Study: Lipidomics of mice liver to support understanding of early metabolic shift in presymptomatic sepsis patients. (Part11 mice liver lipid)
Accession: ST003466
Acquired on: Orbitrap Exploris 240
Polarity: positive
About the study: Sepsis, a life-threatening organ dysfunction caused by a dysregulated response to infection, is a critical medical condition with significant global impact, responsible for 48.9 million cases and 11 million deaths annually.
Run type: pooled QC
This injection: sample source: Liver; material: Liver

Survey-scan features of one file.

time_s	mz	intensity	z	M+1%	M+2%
32	241.215	6.3e5	2	24	-
32	291.163	5.2e5	2	43	-
32	276.158	4.3e5	2	32	-
33	221.170	8.2e5	2	24	-
33	362.759	4.7e5	-	-	-
33	441.332	4.4e5	1	26	-
33	235.185	3.2e5	-	-	-
34	302.196	1.1e6	1	18	-
34	346.222	8.5e5	-	-	-
34	768.536	6.8e5	1	48	-
34	256.850	4.4e5	-	-	-
34	265.112	4.9e5	-	-	-
34	246.206	4.1e5	-	-	-
34	388.254	4.0e5	-	-	-
34	432.280	3.4e5	-	-	-
34	476.306	3.1e5	-	-	-
35	300.217	3.2e6	-	-	-
35	283.175	3.8e5	-	-	-
37	441.788	4.1e6	2	52	-
37	227.448	2.5e6	-	-	-
37	240.113	1.9e6	-	-	-
38	239.096	3.7e6	-	-	-
38	240.080	3.2e6	-	-	-
38	254.094	1.9e6	-	-	-
38	241.094	9.8e5	-	-	-
40	367.269	1.3e6	-	-	-
40	292.264	9.8e5	-	-	-
40	221.074	9.4e5	-	-	-
40	219.174	8.7e5	-	-	-
40	344.207	3.0e6	1	19	-
40	583.879	9.6e5	-	-	-
40	252.079	6.9e5	-	-	-
41	442.337	1.1e6	-	-	-
41	224.128	1.0e6	-	-	-
41	348.201	7.9e5	-	-	-
41	445.637	3.3e5	-	-	-
42	713.422	3.8e6	1	46	10
42	357.215	1.1e6	2	51	-
42	332.207	4.2e5	-	-	-
42	471.073	3.4e6	-	-	-
